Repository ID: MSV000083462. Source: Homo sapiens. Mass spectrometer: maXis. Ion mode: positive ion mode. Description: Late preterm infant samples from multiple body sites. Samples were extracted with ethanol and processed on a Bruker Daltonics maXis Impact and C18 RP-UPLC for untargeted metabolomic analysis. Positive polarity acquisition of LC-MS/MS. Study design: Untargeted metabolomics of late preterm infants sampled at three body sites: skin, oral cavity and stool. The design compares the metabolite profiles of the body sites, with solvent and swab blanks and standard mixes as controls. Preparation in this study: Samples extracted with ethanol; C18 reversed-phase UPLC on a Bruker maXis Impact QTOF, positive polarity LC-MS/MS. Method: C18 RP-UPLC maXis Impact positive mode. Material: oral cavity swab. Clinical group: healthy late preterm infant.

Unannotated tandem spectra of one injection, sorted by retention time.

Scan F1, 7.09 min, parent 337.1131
105.039[9]
107.089[6]
123.119[5]
135.121[5]
153.133[8]
169.164[9]
183.143[11]
203.065[7]
225.070[5]
233.073[6]
273.106[5]
335.195[22]
337.114[100]

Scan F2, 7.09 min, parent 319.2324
89.064[5]
106.040[5]
149.066[20]
150.066[10]
151.068[8]
183.143[5]
277.113[5]
317.211[8]
317.711[5]
319.233[100]

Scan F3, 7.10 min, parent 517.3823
85.104[1]
89.062[1]
125.099[1]
133.089[1]
177.117[1]
227.134[1]
245.143[1]
247.212[1]
407.208[1]
515.327[2]
515.382[1]
517.383[100]

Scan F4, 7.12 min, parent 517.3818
85.104[1]
89.062[2]
102.071[1]
121.068[1]
133.090[2]
177.116[1]
189.118[1]
227.135[1]
245.143[1]
515.336[2]
517.383[100]

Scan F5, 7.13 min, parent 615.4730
89.062[3]
133.089[5]
177.116[3]
247.212[2]
291.238[1]
319.232[100]
320.235[19]
321.239[2]
432.364[1]
597.472[1]
613.374[1]

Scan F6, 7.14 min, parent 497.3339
71.089[2]
80.057[1]
85.104[2]
89.061[8]
102.070[2]
111.123[1]
121.068[1]
133.089[8]
144.083[2]
145.106[1]
177.117[5]
178.119[1]
233.079[1]
241.223[8]
242.228[2]
247.211[1]
251.086[2]
277.107[1]
319.141[2]
333.195[1]
419.236[1]
494.326[15]
494.827[15]
495.330[7]
497.332[100]

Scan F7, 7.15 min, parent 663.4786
89.062[1]
121.068[1]
133.091[2]
144.081[1]
177.117[1]
184.078[5]
319.229[1]
337.113[1]
365.145[13]
366.149[3]
367.155[1]
369.182[1]
371.218[1]
451.241[1]
661.328[1]
661.465[17]
661.915[2]
663.481[100]

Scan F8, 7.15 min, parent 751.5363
133.089[1]
749.520[10]
749.969[1]
751.536[100]

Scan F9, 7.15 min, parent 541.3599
71.088[1]
85.104[2]
89.062[4]
133.090[8]
144.080[1]
155.106[1]
166.096[1]
177.117[4]
188.110[1]
221.145[2]
241.221[7]
242.229[2]
251.086[1]
289.174[1]
291.239[1]
333.197[1]
371.222[1]
375.209[1]
538.352[10]
538.853[6]
539.356[5]
539.659[1]
541.360[100]

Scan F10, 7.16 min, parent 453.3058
71.083[2]
80.058[2]
85.102[4]
87.045[2]
89.063[16]
95.087[3]
102.069[4]
121.106[2]
133.089[13]
163.032[2]
177.117[6]
183.083[2]
196.090[2]
207.061[3]
233.074[5]
241.223[8]
251.086[5]
275.114[2]
277.104[6]
353.210[2]
371.218[4]
381.324[2]
427.335[2]
428.285[6]
428.779[2]
436.357[2]
450.227[2]
450.296[40]
450.799[35]
451.297[12]
451.799[3]
453.305[100]

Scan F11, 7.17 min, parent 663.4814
89.062[1]
133.090[1]
177.117[1]
184.077[1]
319.234[1]
365.146[10]
365.278[1]
366.148[2]
661.465[13]
661.915[1]
663.482[100]

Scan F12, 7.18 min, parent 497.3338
73.031[1]
85.104[2]
87.048[1]
89.063[6]
102.070[1]
103.043[1]
133.090[8]
144.081[2]
166.098[1]
177.116[4]
207.061[1]
241.223[4]
242.227[1]
251.088[2]
277.102[1]
289.170[1]
290.174[1]
319.142[1]
331.179[1]
333.198[2]
472.312[1]
472.812[1]
494.323[23]
494.826[17]
495.327[6]
495.824[1]
497.332[100]

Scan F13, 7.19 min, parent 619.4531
89.063[1]
133.090[1]
289.952[1]
319.234[3]
320.237[3]
331.961[1]
351.970[1]
353.963[1]
393.980[2]
413.987[1]
415.982[2]
455.998[2]
457.992[1]
476.006[2]
478.002[4]
540.018[11]
541.022[1]
558.030[4]
617.439[11]
619.455[100]

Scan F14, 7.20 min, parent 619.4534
133.088[1]
289.952[1]
319.233[2]
320.236[2]
331.963[1]
351.969[1]
353.965[1]
393.980[2]
413.988[1]
415.985[1]
455.998[2]
476.005[2]
478.000[4]
540.018[11]
541.020[1]
558.031[4]
617.438[9]
619.454[100]

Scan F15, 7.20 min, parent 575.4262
89.062[1]
105.037[1]
133.089[1]
149.064[2]
163.080[1]
337.113[1]
573.410[11]
575.427[100]

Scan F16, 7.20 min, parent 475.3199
71.089[2]
83.087[1]
85.104[2]
87.046[2]
89.062[10]
102.069[2]
107.088[1]
124.085[2]
133.089[10]
134.093[1]
144.082[3]
146.100[2]
177.118[6]
207.060[2]
218.107[1]
221.148[1]
233.076[2]
251.085[2]
277.104[3]
331.179[1]
333.198[2]
371.219[1]
419.235[2]
449.180[1]
450.293[3]
472.311[35]
472.811[26]
473.356[53]
473.817[2]
475.320[100]

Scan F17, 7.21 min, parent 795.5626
133.090[1]
793.549[2]
795.563[100]

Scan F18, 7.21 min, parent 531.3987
89.061[1]
133.090[1]
529.383[11]
531.399[100]

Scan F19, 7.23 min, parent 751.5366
749.517[1]
751.536[100]

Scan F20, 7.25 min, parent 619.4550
393.979[1]
478.001[1]
540.019[3]
558.031[1]
617.438[2]
619.455[100]

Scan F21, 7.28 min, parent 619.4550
393.980[1]
476.005[1]
478.003[1]
540.019[3]
558.030[1]
617.439[1]
619.455[100]

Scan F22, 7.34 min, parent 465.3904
71.088[13]
81.072[3]
85.104[31]
87.046[8]
89.062[100]
97.102[3]
99.119[4]
107.072[4]
111.117[3]
113.135[5]
117.094[3]
125.138[4]
127.152[3]
133.089[95]
134.092[7]
177.117[33]
178.118[3]
195.127[6]
221.145[6]
239.155[5]
252.174[5]
274.189[5]
283.181[14]
284.184[3]
289.169[7]
296.199[8]
296.265[3]
318.215[4]
333.199[8]
377.224[7]
413.305[3]
419.231[3]
450.374[3]
463.261[3]
463.318[6]

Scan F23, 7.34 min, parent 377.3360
69.075[6]
71.088[34]
85.103[45]
89.062[100]
97.104[5]
99.119[7]
107.074[8]
111.122[7]
113.134[5]
133.090[62]
149.065[16]
151.101[19]
177.116[13]
195.128[35]
196.130[6]

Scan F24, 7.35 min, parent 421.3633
71.089[12]
83.087[4]
85.103[41]
86.104[3]
87.046[5]
89.062[100]
90.067[3]
97.104[3]
99.118[6]
105.034[4]
113.135[6]
125.137[5]
133.089[76]
134.091[5]
151.102[9]
153.000[7]
162.980[5]
175.119[3]
177.117[22]
179.003[4]
180.996[12]
195.128[16]
196.130[4]
239.155[34]
240.154[4]
274.187[7]
274.698[6]
277.101[3]
289.169[5]

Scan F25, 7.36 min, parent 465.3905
71.088[11]
85.103[20]
86.106[4]
89.062[90]
90.064[4]
97.104[4]
99.118[6]
107.072[3]
111.121[3]
113.137[5]
117.095[3]
127.151[5]
133.089[100]
134.093[5]
144.082[4]
151.103[3]
177.117[44]
195.128[9]
221.145[6]
239.153[6]
252.175[5]
274.185[7]
283.183[14]
284.187[3]
289.169[5]
296.202[6]
318.218[4]
333.197[10]
334.200[2]
375.205[3]
377.223[3]
419.233[3]
421.248[3]
450.372[4]
463.268[4]
463.312[3]

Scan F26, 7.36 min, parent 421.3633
69.075[3]
71.088[14]
83.087[3]
85.104[25]
89.062[100]
97.102[5]
107.073[4]
109.106[3]
111.118[2]
113.136[4]
127.150[3]
133.089[83]
134.094[9]
151.101[9]
152.996[3]
161.137[3]
177.117[22]
180.994[9]
195.127[5]
207.059[3]
239.155[16]
240.160[3]
252.174[7]
274.184[5]
331.183[4]
377.227[3]
421.365[3]

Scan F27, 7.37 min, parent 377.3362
71.088[24]
85.104[52]
89.062[100]
107.074[9]
113.137[4]
133.089[80]
139.055[6]
149.065[11]
151.100[18]
177.117[19]
195.128[53]
230.159[5]
251.089[5]
261.121[6]
355.229[6]

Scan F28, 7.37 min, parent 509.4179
71.088[16]
83.089[2]
85.104[25]
87.047[3]
89.062[100]
90.066[5]
97.103[5]
107.085[2]
111.120[3]
113.135[9]
117.094[5]
127.152[5]
133.089[99]
134.092[7]
135.107[2]
151.101[4]
177.117[40]
178.121[4]
183.217[6]
195.129[4]
221.150[3]
239.152[4]
274.187[8]
283.183[8]
284.185[2]
289.173[3]
296.201[4]
318.213[3]
327.212[7]
333.200[2]
340.230[2]
377.221[3]
465.387[4]
475.283[5]
506.351[2]
509.422[2]

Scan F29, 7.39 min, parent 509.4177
71.088[10]
83.089[2]
85.104[17]
87.047[2]
89.062[71]
90.066[3]
97.104[3]
99.121[5]
107.074[3]
111.121[3]
113.136[4]
117.094[4]
127.151[4]
133.090[100]
134.092[5]
151.102[2]
175.098[3]
177.117[39]
178.122[3]
183.215[5]
195.128[4]
221.144[4]
239.153[3]
274.188[4]
283.182[6]
289.174[2]
296.200[6]
318.212[2]
327.207[5]
328.212[2]
333.197[2]
340.230[4]
419.232[2]
465.399[2]
475.282[3]
509.420[2]

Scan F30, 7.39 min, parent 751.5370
751.537[100]

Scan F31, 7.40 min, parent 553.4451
71.088[8]
85.103[19]
87.048[4]
89.062[73]
90.066[4]
97.104[3]
99.119[4]
107.075[3]
111.120[4]
113.136[6]
117.094[6]
127.152[8]
131.072[2]
133.090[100]
134.094[9]
141.168[2]
166.093[2]
177.117[41]
178.122[4]
183.215[8]
195.129[2]
221.145[5]
227.242[3]
239.158[4]
271.272[3]
283.182[2]
296.203[4]
296.706[2]
318.214[6]
318.720[3]
327.207[5]
333.194[3]
340.226[5]
362.239[3]
371.239[8]
384.254[3]

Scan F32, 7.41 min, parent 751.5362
751.537[100]

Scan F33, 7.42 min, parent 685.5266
71.088[6]
85.104[11]
87.046[4]
89.062[56]
90.065[3]
97.104[2]
99.120[5]
111.119[3]
113.135[9]
117.094[10]
125.135[2]
127.152[8]
131.074[5]
133.089[100]
134.093[5]
141.167[2]
161.120[3]
175.100[4]
177.117[52]
178.121[2]
183.216[15]
221.144[10]
227.245[5]
265.173[4]
271.270[6]
315.299[5]
355.289[2]
362.242[4]
384.257[6]
384.757[2]
406.273[2]
459.294[2]
503.320[4]
651.392[4]
682.465[2]
685.522[3]

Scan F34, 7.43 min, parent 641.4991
71.089[6]
85.104[12]
87.047[6]
89.062[68]
90.066[3]
97.103[3]
99.119[6]
111.119[4]
113.135[8]
117.094[8]
127.152[7]
131.074[4]
133.089[100]
134.092[8]
141.167[5]
175.102[5]
177.117[49]
178.120[4]
183.216[13]
184.218[3]
221.145[7]
227.243[4]
265.171[3]
271.271[6]
315.298[4]
325.208[23]
326.210[5]
337.114[17]
338.118[5]
340.230[4]
362.243[6]
384.256[4]
406.271[4]
459.291[4]
607.366[3]
641.500[3]

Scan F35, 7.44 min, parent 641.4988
71.088[9]
85.104[16]
87.047[5]
89.062[76]
90.066[5]
99.118[5]
107.073[3]
113.135[6]
117.094[8]
127.152[8]
131.074[5]
133.089[100]
134.092[8]
141.167[4]
161.120[3]
175.102[4]
177.117[44]
178.120[4]
183.215[13]
221.143[8]
227.243[5]
265.171[4]
271.271[4]
315.300[3]
325.209[25]
326.210[5]
327.213[3]
337.114[18]
338.118[4]
340.230[5]
340.732[3]
362.244[5]
384.255[3]
406.265[3]
459.292[5]
607.368[3]

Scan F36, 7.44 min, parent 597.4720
71.088[7]
85.103[14]
87.046[5]
89.062[63]
90.065[3]
97.103[2]
99.120[4]
107.073[2]
111.120[2]
113.136[5]
117.093[6]
127.151[6]
131.074[3]
133.089[100]
134.093[6]
141.167[3]
177.117[43]
178.120[3]
183.216[11]
221.144[6]
227.133[3]
227.244[4]
239.157[2]
271.270[4]
283.183[2]
315.296[3]
318.215[4]
327.209[3]
340.229[6]
340.728[2]
362.243[5]
371.243[3]
384.257[3]
415.262[5]
553.445[2]
597.467[3]

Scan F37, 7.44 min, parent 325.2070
95.088[2]
146.999[2]
160.996[2]
161.071[2]
179.001[4]
205.025[2]
223.033[2]
249.045[3]
269.142[11]
293.078[4]
325.208[100]

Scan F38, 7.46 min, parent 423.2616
89.063[2]
133.090[1]
134.988[10]
152.999[43]
154.002[1]
162.984[33]
163.987[2]
171.010[1]
180.995[100]
181.998[5]
182.998[1]
199.006[17]
237.059[5]
255.070[1]
311.133[1]

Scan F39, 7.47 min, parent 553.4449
71.088[7]
83.089[3]
85.103[15]
86.107[2]
87.046[3]
89.062[79]
90.065[5]
99.119[6]
111.120[3]
113.135[5]
117.093[5]
127.152[5]
131.075[2]
133.090[100]
134.094[7]
141.169[3]
177.117[43]
178.120[4]
180.996[3]
183.215[9]
195.129[3]
221.146[5]
227.246[4]
239.155[2]
271.271[3]
283.184[4]
296.202[5]
318.217[7]
318.716[3]
327.209[4]
340.229[37]
340.731[19]
341.230[4]
371.238[9]
519.310[2]
553.449[3]

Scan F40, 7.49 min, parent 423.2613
89.062[2]
106.992[1]
133.089[1]
134.988[10]
152.999[48]
154.002[1]
162.984[36]
163.987[1]
171.010[1]
180.995[100]
181.998[4]
182.999[1]
199.006[17]
237.059[4]
255.070[1]
311.134[1]
